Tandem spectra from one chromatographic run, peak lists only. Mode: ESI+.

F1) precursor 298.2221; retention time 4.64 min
mz = 298.219,159.069,172.076,160.072,173.083,184.076,296.202,185.082,210.092,196.073,198.098,212.112,186.090,183.068,202.091,158.058,200.100,175.064,199.103,145.054,224.106,226.128,174.079,146.061,240.143,168.086,161.077,162.058,228.141,120.037,176.073,121.045,130.065,177.046,223.877,229.105
int = 999,256,222,70,55,49,49,30,22,22,21,21,20,18,17,16,15,13,13,13,13,12,12,11,8,7,7,6,6,6,6,5,5,5,5,5

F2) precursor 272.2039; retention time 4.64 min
mz = 272.201,159.067,270.187,172.075,175.063,184.077,186.060,185.081,168.081,173.074,198.095,160.073,132.085,189.129,167.066,201.085,188.082,146.062,161.081,183.071,229.166,157.086,215.105,158.062,200.085,176.073,214.082,228.103,156.078,185.925,189.068,196.082,120.051,144.051,155.071,147.065
int = 999,475,376,281,281,212,178,150,47,44,42,33,30,28,26,26,24,23,22,21,21,19,19,18,18,17,17,17,17,17,17,16,15,14,13,13

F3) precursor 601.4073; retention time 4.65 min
mz = 314.212,288.198,315.214,312.200,159.067,316.207,289.208,184.070,196.073,174.058,299.109,308.161,219.077,221.091,245.101,286.221,311.190,440.237,314.798,301.218,313.209,198.095,290.192,299.230
int = 999,544,185,86,68,58,49,37,37,35,34,34,33,32,30,28,28,28,27,25,25,23,23,22

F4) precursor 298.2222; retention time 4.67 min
mz = 298.218,172.077,159.069,296.203,173.083,186.093,160.074,184.079,174.079,146.059,210.093,183.072,175.060,158.061,198.088,199.096,211.100,145.055,200.103,185.080,176.071,225.100,226.119,171.069,212.110
int = 999,367,343,130,105,57,53,38,30,29,25,25,22,20,19,18,15,12,12,11,11,11,11,9,8

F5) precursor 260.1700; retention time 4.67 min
mz = 260.167,175.065,188.072,186.052,146.058,147.070,258.152,200.065,159.065,133.047,104.051,187.059,234.950,176.068,174.054,189.068,172.075,161.049,199.083,131.069,184.070,191.089,204.944
int = 999,384,140,90,52,51,44,40,36,35,29,29,28,21,21,21,20,16,16,14,13,13,13

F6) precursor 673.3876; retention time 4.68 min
mz = 673.382,315.108,381.260,527.320,211.129,382.262,503.240,169.051,504.249,295.147,333.128,349.151,329.117,158.993,357.177,378.457,98.972,245.031,310.179,334.119,340.288,383.197,528.347,358.196,451.178,127.015,317.133,147.065,212.133,221.091,187.048,171.069,153.070,339.313,227.074,336.138
int = 999,662,431,221,217,171,125,115,86,85,79,65,60,58,58,58,56,56,56,56,53,53,53,51,51,49,49,48,48,46,44,42,41,39,37,37

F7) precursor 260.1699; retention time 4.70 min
mz = 260.167,175.065,186.056,258.151,146.055,188.068,147.069,176.067,190.086,187.062,189.073,144.076,159.064,161.049,242.156,162.057,201.062,202.080,203.087,132.042,204.106,130.067,174.066,234.940,252.951,89.038,121.059,200.074,172.075
int = 999,492,123,83,69,57,54,44,34,32,31,26,24,24,20,19,19,19,19,18,18,17,16,16,16,13,13,13,13

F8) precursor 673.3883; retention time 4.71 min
mz = 673.379,315.104,381.260,527.326,211.129,503.254,317.110,333.117,379.252,316.111,241.046,528.328,229.134,169.041,187.066,263.020,594.081,147.065,355.204,382.268,170.053,135.091,383.247,423.266,185.006,400.979,347.189,409.163,308.161,530.138,158.993,253.139,307.010,321.209,265.040,635.080
int = 999,888,566,273,232,198,178,149,108,100,95,93,90,88,88,88,85,80,75,75,72,70,70,70,67,67,64,64,62,62,57,57,57,57,54,54

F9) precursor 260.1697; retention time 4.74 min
mz = 260.166,175.065,176.071,147.069,188.071,159.065,186.057,258.148,146.061,190.086,172.071,162.058,157.052,254.947,118.063,131.062,190.966,129.070,188.149,173.076,189.072,158.054,200.065,148.064,156.089,198.921,187.061,256.926,202.162,119.069,196.082
int = 999,329,102,68,65,58,50,37,33,33,32,27,23,21,19,19,19,18,17,17,17,16,16,16,15,14,14,12,11,11,11

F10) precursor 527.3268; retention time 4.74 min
mz = 527.320,211.132,357.186,381.259,212.136,187.057,286.175,382.253,169.051,272.164,289.195,358.214,383.266,424.270,288.198,381.377,203.042,213.137,525.335,399.260
int = 999,713,543,434,236,222,222,208,173,102,95,88,88,88,74,74,71,67,67,46

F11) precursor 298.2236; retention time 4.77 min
mz = 298.220,172.077,159.069,173.083,296.202,160.073,186.092,198.092,185.083,184.077,210.094,199.101,158.060,130.066,145.052,212.108,174.086,183.068,200.103,196.076,146.060,226.122
int = 999,397,308,97,46,45,44,31,27,26,17,17,15,13,12,11,10,9,9,9,8,8

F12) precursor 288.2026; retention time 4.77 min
mz = 288.199,175.065,186.056,286.184,188.072,176.068,147.068,146.061,189.078,202.088,159.067,174.056,187.064,200.081
int = 999,219,91,88,60,36,29,26,18,13,11,8,6,5

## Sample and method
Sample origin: Pseudomonas aeruginosa
Instrument: microTOF LC
Strain: PA14
Genotype: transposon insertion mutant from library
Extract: ethyl acetate/methanol
Dataset: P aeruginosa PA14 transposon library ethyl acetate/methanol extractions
